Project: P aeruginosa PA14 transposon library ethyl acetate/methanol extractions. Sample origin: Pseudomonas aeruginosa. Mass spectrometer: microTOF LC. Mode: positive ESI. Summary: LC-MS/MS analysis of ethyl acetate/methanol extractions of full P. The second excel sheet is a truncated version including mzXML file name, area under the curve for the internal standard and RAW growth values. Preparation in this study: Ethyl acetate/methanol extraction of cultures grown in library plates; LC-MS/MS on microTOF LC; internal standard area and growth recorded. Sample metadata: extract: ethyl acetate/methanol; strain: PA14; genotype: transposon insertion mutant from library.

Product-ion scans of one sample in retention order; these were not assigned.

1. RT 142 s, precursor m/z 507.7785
tall (33-100%): [217.118 266.128 314.175 473.221]
medium (8-33%): [110.069 155.092 181.101 183.148 189.083 191.085 208.102 211.145 223.112 226.142 231.113 237.113 245.096 277.135 278.112 283.115 286.137 292.168 299.147 300.142 309.165 311.107 315.167 318.153 328.167 329.162 363.177 392.179 443.222 446.216 474.222 491.225]

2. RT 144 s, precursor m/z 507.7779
tall (33-100%): [181.100 217.119 314.173]
medium (8-33%): [116.074 166.062 183.152 198.128 208.118 226.154 227.117 235.119 245.098 246.113 255.130 257.167 263.137 264.137 266.125 276.107 286.142 300.154 302.165 312.187 327.153 328.165 329.170 345.179 346.157 363.175 374.149 392.171 431.237 448.262 473.227 474.205 491.238]

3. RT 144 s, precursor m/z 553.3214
tall (33-100%): [212.106 229.157 230.118 244.132]
medium (8-33%): [167.082 169.130 183.149 199.178 211.148 213.118 214.121 217.107 231.119 245.127 267.134 280.157 309.149 325.190 326.210 343.193 358.172 363.694 440.246]
short (0-8%): [116.070 146.091 197.130 226.139 232.122 277.121 302.155 308.160 377.197 385.966 423.213 442.735 447.725]

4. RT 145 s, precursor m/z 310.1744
tall (33-100%): [70.064 147.112 217.135 244.166]
medium (8-33%): [84.078 104.052 120.083 129.104 130.086 209.132 218.140 226.154 300.171 301.178]
short (0-8%): [67.056 71.065 85.086 105.045 110.069 115.087 121.082 148.121 158.059 160.117 163.083 183.100 186.097 195.116 201.107 227.120 245.155 250.132 254.128 273.128 288.139 297.080]

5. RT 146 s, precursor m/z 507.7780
tall (33-100%): [213.127 217.119 246.126 266.125 314.172 328.171 474.206]
medium (8-33%): [122.069 138.072 155.099 181.099 183.121 191.090 197.133 208.115 214.134 226.118 237.118 249.101 254.123 295.073 300.141 302.183 310.175 322.180 327.160 335.198 345.169 346.159 363.186 376.167 391.205 392.164 448.262 475.213 477.261]

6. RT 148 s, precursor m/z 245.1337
tall (33-100%): [120.082 154.073]
medium (8-33%): [70.063 91.055 92.055 103.052 153.062 155.076 172.109 217.135 218.142]
short (0-8%): [84.031 98.064 121.078 126.044 137.074 158.091 162.043 170.100 202.068]

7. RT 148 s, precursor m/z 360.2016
tall (33-100%): [229.156]
medium (8-33%): [70.064 87.097 104.057 120.067 132.075 137.104 146.098 174.131 176.020 183.155 184.096 186.100 198.110 201.120 213.124 217.137 224.188 230.162 249.105 263.129 270.123 298.146 324.123 339.976]
short (0-8%): [86.095 138.098 169.129 181.103 193.144 199.107 208.166 218.065 218.131 301.070 312.195]

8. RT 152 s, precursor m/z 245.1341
tall (33-100%): [120.080 154.076]
medium (8-33%): [98.059 121.084 125.073 148.072 153.069 155.077 172.114 173.123 217.137]
short (0-8%): [70.067 71.076 91.047 92.068 99.064 112.024 121.914 126.050 127.091 135.052 136.046 137.068 145.083 156.078 159.063 164.020 170.096 171.989 175.066 218.141]

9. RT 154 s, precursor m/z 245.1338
tall (33-100%): [120.084 154.075]
medium (8-33%): [70.059 91.055 98.059 103.052 153.062 155.077 172.102 217.132]
short (0-8%): [79.053 93.067 99.058 106.067 112.030 125.066 145.045 156.078 159.063 202.095 216.084]

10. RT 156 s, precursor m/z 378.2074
tall (33-100%): [70.064 86.094 167.084 184.110 212.104 229.154]
medium (8-33%): [97.076 115.082 125.072 137.074 139.121 152.075 155.118 157.062 165.075 168.083 175.072 183.146 195.074 196.047 201.125 203.067 218.141 230.161 239.139 243.125 255.055 264.136 270.147 275.112 280.167 288.160 300.120 308.164 309.147 321.181]

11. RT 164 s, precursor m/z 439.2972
tall (33-100%): [183.150 211.146]
medium (8-33%): [86.094 184.153 212.148 229.156 324.225 326.210]
short (0-8%): [70.064 87.094 98.058 116.069 167.113 181.130 215.140 230.161 279.144 306.223 325.226 327.212]

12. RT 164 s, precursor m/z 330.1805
tall (33-100%): [70.059 120.080 141.101 169.099 199.108 217.135 270.164 298.150]
medium (8-33%): [72.074 98.052 109.068 113.112 118.087 126.054 137.107 138.098 145.052 146.039 152.074 158.099 170.101 172.034 174.038 183.111 200.133 202.113 218.141 227.101 228.120 229.115 245.135 246.149 271.164 283.055 316.166 317.182]

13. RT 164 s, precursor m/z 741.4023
tall (33-100%): [230.116 365.217 484.292 512.288]
medium (8-33%): [155.081 183.147 211.145 217.137 231.124 240.167 252.135 268.170 302.156 337.224 370.198 399.209 485.294 497.271 513.286 741.394]
short (0-8%): [120.079 183.229 194.120 246.133 269.172 285.187 330.245 338.229 358.220 404.233 415.226 482.188 580.251 594.322 595.332 689.618]

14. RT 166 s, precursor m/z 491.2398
tall (33-100%): [120.084 201.108 217.135 229.104 245.132 376.166]
medium (8-33%): [85.045 104.053 105.058 116.071 170.059 181.098 181.973 213.087 228.041 230.104 246.130 263.143 264.136 318.229 328.165 329.157 330.170 332.055 335.724 340.141 358.155 377.170 394.185 457.283]
short (0-8%): [86.106 145.052 253.104 300.142 415.148 472.233]

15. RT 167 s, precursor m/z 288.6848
tall (33-100%): [110.071 178.135 223.157]
medium (8-33%): [93.037 95.058 108.052 111.074 175.141 179.137 206.128 207.073 220.141 251.153]
short (0-8%): [70.069 87.097 116.066 120.084 133.081 149.056 166.068 175.082 184.076 185.072 190.144 193.135 194.138 209.105 218.160 224.163 229.217 231.103 237.130 239.107 252.193 263.140 286.195]

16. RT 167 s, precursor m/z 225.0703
tall (33-100%): [179.060]
medium (8-33%): [180.071 207.059 225.067]
short (0-8%): [75.020 120.045 125.037 150.046 152.049 153.048 154.062 163.026 170.067 171.063 178.042 181.074 182.067 190.039 197.070 208.066]

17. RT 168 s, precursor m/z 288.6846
tall (33-100%): [110.070 178.136 223.160 251.153]
medium (8-33%): [83.056 86.096 116.068 179.144 224.158]
short (0-8%): [70.064 93.037 95.062 96.061 120.042 125.080 130.069 139.096 159.068 161.111 181.104 182.170 183.152 186.092 187.089 192.153 194.129 205.114 206.138 219.100 226.111 229.173 233.142 234.120]

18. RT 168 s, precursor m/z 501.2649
tall (33-100%): [213.090 230.117]
medium (8-33%): [70.064 120.082 134.061 136.073 151.078 155.083 156.102 172.118 176.087 183.149 184.154 188.069 211.147 226.149 229.099 231.122 233.099 234.136 239.176 249.105 252.152 257.146 261.126 301.192 313.122 316.197 318.149 320.142 337.224 354.682 408.172 416.161 441.783 478.249]

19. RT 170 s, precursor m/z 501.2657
tall (33-100%): [155.082 183.150 230.113 337.223]
medium (8-33%): [70.064 136.077 184.076 205.142 213.087 217.135 229.097 233.129 240.173 245.128 252.133 261.123 268.158 269.158 301.187 302.152 318.134 338.221 365.221 387.211 399.198 408.184]
short (0-8%): [120.084 156.082 188.116 204.137 227.109 231.120 262.134 273.124 284.142 415.194]

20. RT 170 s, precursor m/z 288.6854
tall (33-100%): [110.071 178.135 223.158]
medium (8-33%): [70.063 86.095 93.043 95.058 116.069 251.154]
short (0-8%): [69.049 69.979 83.058 98.058 120.077 130.062 132.046 149.103 155.037 161.100 161.905 170.109 173.073 175.108 177.082 179.127 196.070 200.070 202.131 206.132 207.128 233.142 234.129 235.147 245.097 268.158 274.224]

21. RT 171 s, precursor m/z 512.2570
tall (33-100%): [136.077 213.090 217.136 218.140 230.116 245.126 359.203]
medium (8-33%): [70.059 116.067 137.089 156.086 163.091 169.146 229.156 235.073 238.132 261.131 264.056 288.194 297.135 301.192 316.163 342.661 360.209 364.204 367.239 387.206 390.204 394.705 415.218 430.720 431.185 447.711 462.214 475.716 502.260]

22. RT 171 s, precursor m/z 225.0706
tall (33-100%): [179.061]
medium (8-33%): [180.065 197.070 207.058]
short (0-8%): [83.932 130.042 152.049 154.054 155.077 170.062 171.016 178.030 182.075 196.088 220.236]

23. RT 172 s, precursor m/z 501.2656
tall (33-100%): [155.082 230.117 337.222]
medium (8-33%): [70.060 136.078 183.151 204.137 213.088 217.136 233.133 240.170 245.131 252.136 261.124 318.143 399.197]
short (0-8%): [120.082 127.085 156.084 172.110 212.107 218.138 231.117 241.131 246.136 262.124 269.160 301.191 303.157 329.185 338.219 365.222 390.168 398.125 408.189 476.252]

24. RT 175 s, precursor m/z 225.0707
tall (33-100%): [179.061 207.059]
medium (8-33%): [180.064 197.070 225.072]
short (0-8%): [128.056 130.047 151.023 152.054 156.971 170.063 171.061 178.030 181.070 182.084 196.090 198.065 208.077]

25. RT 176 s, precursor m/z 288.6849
tall (33-100%): [110.072 178.134 223.156]
medium (8-33%): [95.058 116.073 179.134 224.156 251.154 252.149]
short (0-8%): [70.064 86.095 111.067 117.085 119.066 122.068 158.059 161.095 164.045 175.124 184.076 193.154 206.129 220.141 223.065 229.169 235.083 237.179 249.155 255.045 268.168 270.186 271.182 283.130 286.184]

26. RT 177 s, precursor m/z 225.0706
tall (33-100%): [179.060 207.057]
medium (8-33%): [180.068 181.079 197.070 208.057]
short (0-8%): [84.084 129.049 145.952 152.057 153.051 170.058 172.059 177.993 184.059 196.105 209.031]

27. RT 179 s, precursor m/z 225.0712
tall (33-100%): [179.061]
medium (8-33%): [153.043 197.072 207.058 225.069]
short (0-8%): [116.053 124.034 143.048 152.047 170.067 171.014 178.038 180.060 195.071 196.085 208.058]

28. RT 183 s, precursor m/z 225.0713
tall (33-100%): [179.062 207.055]
medium (8-33%): [180.062 225.069]
short (0-8%): [84.078 92.025 120.042 152.048 153.051 170.058 171.054 178.035 181.066 182.075 195.080 196.087 197.070 198.074 199.080]

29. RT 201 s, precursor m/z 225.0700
tall (33-100%): [179.061]
medium (8-33%): [152.050 207.056 225.067]
short (0-8%): [137.948 153.050 170.060 171.061 180.065 197.077 198.071 208.058 212.055 223.026]

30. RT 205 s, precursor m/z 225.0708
tall (33-100%): [179.062]
medium (8-33%): [180.064 207.057 225.067]
short (0-8%): [152.049 153.046 170.061 171.057 197.073 208.059]

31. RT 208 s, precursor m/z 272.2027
tall (33-100%): [159.071 184.075 270.182 272.200]
medium (8-33%): [103.049 144.083 145.037 147.063 167.066 171.066 172.074 173.079 175.068 185.081 186.102 188.067 216.094 229.169]
short (0-8%): [160.071 191.942 200.107 268.846]

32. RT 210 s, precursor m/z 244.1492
tall (33-100%): [159.068 184.074 186.061]
medium (8-33%): [98.975 130.067 131.074 146.060 158.065 159.979 160.070 162.051 172.074 173.083 174.086 175.062 177.070 178.098 181.079 185.084 202.105 214.084]
short (0-8%): [176.062 189.942 214.924 216.102 242.153]

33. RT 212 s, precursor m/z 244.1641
tall (33-100%): [159.068 162.058 172.076 184.074 185.080]
medium (8-33%): [84.957 93.068 104.055 130.062 146.056 158.060 160.028 160.058 167.072 173.087 174.081 175.067 186.056 188.067 196.061 196.892 198.083 200.098 201.085 213.115 216.113 242.152]

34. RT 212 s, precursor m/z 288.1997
tall (33-100%): [270.188 286.183 288.198]
medium (8-33%): [106.061 145.045 146.060 159.071 160.065 162.059 172.078 175.062 176.071 182.084 184.070 186.084 188.070 189.079 190.022 196.070 197.080 198.092 200.107 202.114 209.087 230.193 240.134]
short (0-8%): [163.067 170.092 174.047 185.086 195.036 199.089 208.203 212.121 271.195 281.161]

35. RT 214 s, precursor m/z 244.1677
tall (33-100%): [159.068 244.169]
medium (8-33%): [130.064 160.067 172.079 184.076 186.086 242.155]
short (0-8%): [98.045 120.049 132.061 138.068 146.060 148.070 152.878 154.074 155.077 156.079 158.059 170.092 171.066 175.063 176.071 181.156 182.093 185.081 199.062 200.071 201.082 212.080]

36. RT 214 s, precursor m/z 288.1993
tall (33-100%): [159.069 172.074 184.077 286.176 288.200]
medium (8-33%): [158.057 160.072 162.062 175.063 182.101 185.083 186.094 187.063 198.092 199.100 234.049 270.189 271.187]
short (0-8%): [70.069 130.069 144.049 146.060 155.077 156.047 161.079 166.899 176.062 189.065 190.092 222.123 225.106 240.153 243.195 254.151 258.190 269.035]

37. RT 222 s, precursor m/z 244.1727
tall (33-100%): [159.068 244.171]
medium (8-33%): [160.072 172.076 173.079 184.074]
short (0-8%): [131.966 132.076 146.062 147.063 148.924 158.056 162.055 166.068 167.071 174.055 175.064 176.071 177.019 185.085 186.081 188.067 200.107 226.111 227.099 242.157]

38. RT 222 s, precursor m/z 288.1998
tall (33-100%): [270.184 286.180 288.196]
medium (8-33%): [158.060 159.070 172.074 174.058 175.067 183.074 184.077 186.090 188.068 198.091 202.087]
short (0-8%): [130.062 145.052 146.058 147.065 154.060 161.111 162.055 163.059 168.078 176.069 181.122 185.088 187.063 197.080 200.076 201.082 212.105 213.013 213.106 226.121 233.941 271.184]

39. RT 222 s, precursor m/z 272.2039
tall (33-100%): [159.068 184.077 270.186 272.203]
medium (8-33%): [172.075 175.064 185.080]
short (0-8%): [102.088 120.077 127.041 146.060 147.066 156.039 158.062 160.072 168.094 170.067 173.082 186.094 187.085 188.076 189.074 191.042 198.092 199.103 200.104 212.093 228.889 239.926 246.186]

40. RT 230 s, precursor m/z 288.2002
tall (33-100%): [159.068 270.185 286.181]
medium (8-33%): [158.058 160.079 162.055 172.076 175.064 184.078 186.089 198.093 202.089 271.188]
short (0-8%): [120.044 128.049 144.046 145.049 146.068 147.063 168.073 173.077 174.056 176.073 182.094 183.072 185.083 188.076 197.089 199.095 200.104 210.095 227.129 228.264 240.144 257.178 272.192]
